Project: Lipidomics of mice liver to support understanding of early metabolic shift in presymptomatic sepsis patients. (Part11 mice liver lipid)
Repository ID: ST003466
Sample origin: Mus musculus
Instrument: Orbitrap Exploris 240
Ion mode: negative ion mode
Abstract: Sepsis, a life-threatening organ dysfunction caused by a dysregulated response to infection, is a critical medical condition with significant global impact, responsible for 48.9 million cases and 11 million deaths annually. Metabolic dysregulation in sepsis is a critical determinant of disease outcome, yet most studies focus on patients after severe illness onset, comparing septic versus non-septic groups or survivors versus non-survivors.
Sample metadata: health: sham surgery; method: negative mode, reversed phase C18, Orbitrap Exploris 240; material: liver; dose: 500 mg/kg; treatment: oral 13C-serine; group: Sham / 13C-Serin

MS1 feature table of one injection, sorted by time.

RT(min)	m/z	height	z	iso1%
7.63	940.541	1.6e5	-	-
7.63	876.574	1.1e5	1	74
7.63	717.143	9.7e4	-	-
7.63	535.288	9.0e4	-	-
7.63	796.534	8.4e4	-	-
7.63	445.238	8.0e4	-	-
7.63	877.501	6.8e4	-	-
7.63	871.606	6.8e4	-	-
7.64	607.328	3.3e5	1	42
7.64	1062.476	3.1e5	-	-
7.64	902.112	1.5e5	1	82
7.64	1061.474	1.1e5	-	-
7.64	1046.498	8.5e4	-	-
7.65	887.527	3.0e5	1	56
7.65	1007.535	2.3e5	-	-
7.65	862.517	1.7e5	1	63
7.65	672.137	1.2e5	-	-
7.65	495.244	8.5e4	-	-
7.65	829.192	8.0e4	-	-
7.65	636.283	6.1e4	-	-
7.66	878.591	2.1e5	1	53
7.66	1002.511	1.7e5	-	-
7.66	248.981	7.6e4	-	-
7.66	258.952	6.5e4	-	-
7.66	417.207	5.7e4	-	-
7.67	1068.493	2.8e5	1	65
7.67	928.505	1.7e5	1	44
7.67	1063.480	1.5e5	1	70
7.67	871.180	1.4e5	1	62
7.67	1016.484	1.4e5	1	91
7.67	1032.523	1.4e5	-	-
7.67	318.023	8.7e4	-	-
7.67	1137.486	6.6e4	-	-
7.67	1047.502	6.3e4	-	-
7.68	873.158	2.3e5	1	74
7.68	954.508	2.0e5	1	69
7.68	1130.461	2.0e5	1	56
7.68	861.521	1.9e5	-	-
7.68	984.529	1.5e5	1	70
7.68	938.474	1.4e5	1	61
7.68	793.168	1.4e5	1	64
7.68	1084.471	1.2e5	1	73
7.68	904.113	8.2e4	-	-
7.68	688.492	7.5e4	-	-
7.68	1123.445	7.2e4	-	-
7.68	894.546	6.9e4	-	-
7.68	1114.484	6.6e4	-	-
7.68	1074.444	6.4e4	1	74
7.68	1052.513	6.3e4	-	-
7.68	689.495	5.7e4	-	-
7.69	990.481	1.8e5	1	74
7.69	1006.523	1.8e5	-	-
7.69	1006.459	1.1e5	1	64
7.69	944.489	9.0e4	1	75
7.69	1198.450	8.5e4	1	65
7.69	1192.433	8.5e4	-	-
7.69	1052.448	6.5e4	-	-
7.69	996.495	6.2e4	-	-
7.69	1148.445	5.9e4	-	-
7.69	850.490	5.8e4	-	-
7.70	1136.482	1.2e5	-	-
7.70	313.054	1.0e5	-	-
7.70	211.949	9.9e4	-	-
7.70	257.955	8.9e4	-	-
7.70	507.294	6.4e4	-	-
7.70	203.978	6.3e4	-	-
7.72	228.960	2.6e5	-	-
7.72	1058.466	8.8e4	-	-
7.72	300.013	8.7e4	-	-
7.72	222.985	7.8e4	-	-
7.72	925.494	6.3e4	-	-
7.72	824.544	6.0e4	-	-
7.73	204.974	2.5e5	-	-
7.73	254.957	1.7e5	-	-
7.73	225.002	6.9e4	-	-
7.74	221.842	2.0e5	-	-
7.74	570.846	7.2e4	-	-
7.74	297.004	6.0e4	-	-
7.76	1110.481	7.2e4	-	-
7.76	231.917	6.1e4	-	-
7.77	235.926	2.5e5	-	-
7.77	239.949	2.1e5	-	-
7.77	225.897	1.8e5	-	-
7.77	843.167	1.2e5	1	50
7.77	205.988	6.8e4	-	-
7.77	241.946	5.7e4	-	-
7.78	786.529	2.3e5	-	-
7.78	1156.479	1.1e5	-	-
7.78	271.921	8.0e4	-	-
7.78	981.531	6.2e4	-	-
7.79	1094.508	1.6e5	-	-
7.79	746.137	1.0e5	-	-
7.80	1496.069	6.5e4	-	-
7.80	761.581	6.1e4	-	-
7.80	580.494	6.0e4	-	-
7.81	880.539	2.8e5	1	60
7.81	787.532	1.4e5	-	-
7.81	980.523	9.2e4	-	-
7.81	976.509	8.6e4	-	-
7.81	521.083	6.7e4	1	48
7.81	591.348	6.6e4	-	-
7.81	1010.543	5.9e4	1	77
7.82	808.501	3.5e5	-	-
7.82	745.137	2.2e5	-	-
7.82	821.548	1.3e5	-	-
7.82	876.491	1.1e5	-	-
7.82	815.542	1.0e5	-	-
7.82	846.568	1.0e5	-	-
7.82	990.550	9.7e4	1	60
7.82	239.903	8.7e4	-	-
7.82	1042.494	8.1e4	-	-
7.82	1481.032	7.4e4	-	-
7.82	1058.536	7.2e4	-	-
7.82	925.440	6.9e4	-	-
7.82	344.135	6.6e4	-	-
7.82	971.505	6.6e4	-	-
7.82	1157.482	6.5e4	-	-
7.82	869.166	6.2e4	-	-
7.82	893.157	6.1e4	-	-
7.82	975.519	5.8e4	-	-
7.82	871.163	5.8e4	-	-
7.83	744.139	2.8e5	-	-
7.83	1478.023	2.7e5	1	108
7.83	1004.439	2.2e5	-	-
7.83	942.555	1.4e5	1	82
7.83	948.506	1.3e5	-	-
7.83	833.188	1.3e5	1	64
7.83	600.244	5.9e4	-	-
7.83	1224.465	5.8e4	-	-
7.85	1019.501	1.2e5	-	-
7.85	567.088	1.1e5	1	52
7.85	1033.546	1.1e5	1	56
7.85	883.434	1.0e5	-	-
7.85	884.438	9.3e4	-	-
7.85	920.425	9.0e4	-	-
7.85	1043.504	8.8e4	1	60
7.85	886.441	8.4e4	-	-
7.85	929.433	8.2e4	-	-
7.85	1087.488	6.3e4	-	-
7.85	974.507	5.9e4	-	-
7.86	836.475	3.0e5	1	53
7.86	814.539	2.0e5	-	-
7.86	872.487	2.0e5	1	54
7.86	1088.491	1.5e5	1	70
7.86	942.469	1.2e5	1	64
7.86	828.658	1.1e5	-	-
7.86	809.505	1.0e5	-	-
7.86	880.196	9.4e4	1	68
7.86	801.503	9.2e4	-	-
7.86	879.195	8.7e4	-	-
7.86	962.551	8.4e4	1	88
7.86	921.479	6.3e4	-	-
7.86	880.435	6.2e4	-	-
7.86	1032.467	6.2e4	-	-
7.86	988.462	5.9e4	-	-
7.87	796.466	2.6e5	1	51
7.87	998.423	1.9e5	1	68
7.87	845.565	1.8e5	-	-
7.87	912.536	1.8e5	1	75
7.87	774.536	1.3e5	-	-
7.87	421.226	1.1e5	-	-
7.87	1005.443	1.1e5	-	-
7.87	1028.527	1.0e5	-	-
7.87	739.425	8.0e4	-	-
7.87	1162.493	7.1e4	-	-
7.87	1072.429	6.8e4	-	-
7.87	514.164	6.3e4	-	-
7.87	961.541	6.1e4	-	-
7.87	1497.071	6.0e4	-	-
7.88	852.492	2.0e5	1	51
7.88	823.480	1.6e5	-	-
7.88	926.427	1.2e5	1	56
7.88	997.421	8.2e4	-	-
7.88	467.189	7.7e4	-	-
7.89	1066.411	1.4e5	1	65
7.89	920.476	9.5e4	-	-
7.89	864.454	9.1e4	-	-
7.89	1095.512	8.9e4	-	-
7.89	871.474	7.2e4	-	-
7.89	969.474	6.1e4	-	-
7.89	860.437	6.1e4	-	-
7.90	502.137	1.5e5	-	-
7.90	1134.399	7.2e4	1	56
7.90	362.934	7.2e4	-	-
7.90	942.409	6.7e4	1	72
7.90	891.468	6.1e4	-	-
7.90	885.449	5.8e4	-	-
7.91	858.452	1.5e5	1	61
7.92	348.984	7.0e4	-	-
7.96	312.172	6.1e4	-	-
7.98	1069.067	7.9e4	1	103
7.99	1054.097	7.7e4	-	-
8.00	1092.104	2.6e5	-	-
8.00	836.581	1.4e5	1	62
8.00	224.027	1.3e5	-	-
8.00	1094.101	1.3e5	-	-
8.00	1090.185	1.2e5	1	83
8.00	1047.116	1.2e5	-	-
8.00	1077.111	1.1e5	-	-
8.00	1089.184	1.1e5	-	-
